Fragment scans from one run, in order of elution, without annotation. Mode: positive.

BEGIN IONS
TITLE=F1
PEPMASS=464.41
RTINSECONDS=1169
199.0217 116
215.1100 111
243.0869 53
337.2013 999
364.2017 57
365.2274 131
377.2971 80
378.4408 46
380.2887 67
398.2082 174
399.3647 60
426.3400 463
427.3039 225
428.2777 285
436.3553 167
END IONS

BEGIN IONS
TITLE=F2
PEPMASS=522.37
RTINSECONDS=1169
186.9161 48
247.0838 81
280.1191 41
363.4449 87
364.2189 116
365.2456 220
366.1565 71
396.2130 176
397.4363 119
417.8665 41
419.3737 76
420.4223 53
424.2422 341
425.3356 394
432.5258 159
433.4071 691
434.2123 999
435.3366 224
441.6596 59
442.5164 75
460.4102 41
461.3764 341
462.3165 616
463.3867 187
476.2682 48
479.2715 76
480.1296 76
484.2599 64
485.4016 74
486.4596 225
494.3224 85
END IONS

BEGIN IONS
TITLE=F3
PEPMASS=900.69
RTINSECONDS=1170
295.2215 135
377.1137 167
380.1323 158
491.3996 139
518.3816 135
531.3447 168
584.3293 273
601.2999 190
611.4697 180
621.2439 220
625.6154 188
631.4541 268
632.6504 225
637.1364 150
643.2556 916
645.3293 784
649.6967 217
698.5510 134
713.5305 221
736.3273 175
785.2566 287
787.3101 161
796.8667 145
814.5491 194
815.1975 322
840.4294 332
841.4016 407
843.2664 169
855.3218 137
861.6627 226
862.5270 346
863.4670 999
871.1495 410
881.4088 980
883.3801 679
884.0851 152
END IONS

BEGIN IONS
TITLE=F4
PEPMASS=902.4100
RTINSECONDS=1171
363.3098 479
545.5354 234
567.2372 303
578.3132 249
591.5192 252
609.1224 256
613.3080 281
622.2047 238
629.1381 262
645.3310 739
646.4507 663
647.3086 283
675.2882 293
676.5554 246
698.1135 311
705.9247 208
763.1560 300
774.5298 207
777.5428 364
801.6248 214
811.4486 239
815.6434 211
822.2263 233
827.4833 223
833.4991 223
841.5403 307
842.3621 330
843.5090 293
855.3540 552
865.1288 550
865.8732 899
869.2361 564
873.1729 246
883.2347 999
884.5895 761
885.7183 341
END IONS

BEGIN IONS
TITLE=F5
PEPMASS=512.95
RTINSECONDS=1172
158.8460 46
196.1293 55
223.8659 61
232.2122 42
256.0551 44
275.9653 45
301.3188 41
317.2744 87
319.2431 41
342.2112 52
344.3906 91
346.1899 441
363.0674 79
365.9861 999
370.1048 135
377.2252 66
392.6766 92
393.3669 90
413.3024 92
429.2657 58
433.1243 58
436.7979 89
438.3669 50
453.4647 68
467.3134 120
474.4029 159
476.3533 46
477.3954 121
480.3332 205
481.4019 47
484.6743 188
485.4412 146
494.4081 90
495.5758 123
496.7509 52
END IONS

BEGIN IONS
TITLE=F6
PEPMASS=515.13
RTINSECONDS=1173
163.9793 79
187.1409 106
218.9346 59
234.7615 167
239.0360 198
244.1689 83
260.2471 117
285.2368 187
287.2268 115
304.9734 127
334.1482 100
376.2134 203
378.4019 160
379.3666 84
389.2979 63
407.2733 283
410.0534 93
412.3490 165
423.1674 97
425.2850 116
427.3062 109
434.1586 194
435.2605 176
440.8048 819
444.1821 61
446.6867 258
450.5427 75
475.5679 78
476.3468 177
477.6690 176
478.5361 468
479.5864 248
482.2531 999
486.1053 301
496.5130 380
497.4301 233
END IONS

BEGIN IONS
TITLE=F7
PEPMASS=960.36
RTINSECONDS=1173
469.4203 54
631.3390 999
632.2927 290
633.4585 57
731.4706 354
732.5867 146
797.5509 152
798.4349 59
891.3831 117
913.2957 49
942.5276 43
END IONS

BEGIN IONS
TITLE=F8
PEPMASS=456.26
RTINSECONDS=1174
164.1303 51
178.8513 108
183.9059 127
207.1548 79
214.9262 55
227.2848 375
230.0040 112
231.2371 57
232.1942 209
233.2966 65
249.0331 108
286.1665 44
290.2638 59
310.2541 757
316.2368 101
326.1852 136
328.1900 56
337.2667 142
355.8798 76
366.2678 95
378.1925 102
397.6584 91
399.7767 275
411.3601 64
418.3250 119
419.1898 43
419.8500 88
424.0795 999
428.2891 58
437.2826 73
438.5043 85
442.8637 95
451.4309 42
END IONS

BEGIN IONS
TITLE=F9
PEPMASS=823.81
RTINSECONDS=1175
495.2227 142
496.5218 146
551.2571 54
566.5486 125
567.2791 306
568.2615 85
569.4423 69
583.2673 999
584.4019 331
585.3094 175
586.3605 61
779.6498 44
END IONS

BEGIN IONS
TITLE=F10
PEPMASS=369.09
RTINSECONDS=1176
165.0274 262
165.9677 238
166.9938 58
174.9235 53
179.0763 74
180.0347 160
181.0342 118
189.0867 89
195.0029 74
199.1043 44
241.1941 45
243.1996 112
247.1072 140
256.1495 428
261.0474 999
265.0513 40
271.1830 70
275.1306 309
279.1416 133
341.1211 311
351.2173 160
END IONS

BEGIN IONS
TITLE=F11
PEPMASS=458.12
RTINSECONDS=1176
170.0224 61
175.8692 136
177.2011 42
186.8481 72
198.0403 97
201.7699 66
205.9626 46
206.8777 44
216.1266 245
218.1503 53
234.0713 229
243.9822 41
252.0029 999
275.1458 57
279.7553 42
282.1904 44
302.0249 74
332.8859 62
339.1125 170
357.1061 143
376.3617 60
378.1546 51
402.4447 104
404.2177 51
417.6516 141
422.1893 137
422.8108 77
425.2792 274
426.3340 325
428.4554 182
430.1024 347
431.3781 68
440.3297 626
441.4629 79
456.3641 172
END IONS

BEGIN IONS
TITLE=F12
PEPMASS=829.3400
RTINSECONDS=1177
470.4851 67
535.3101 999
601.2736 47
631.4916 61
657.3759 46
783.5726 135
810.5247 41
811.5497 134
END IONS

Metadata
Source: Okeania hirsuta
Study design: Extracts of the cyanobacterium Okeania hirsuta collected as several field samples were profiled by LC-MS/MS for GNPS molecular networking.
Data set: Cyanobacteria, Okeania hirsuta
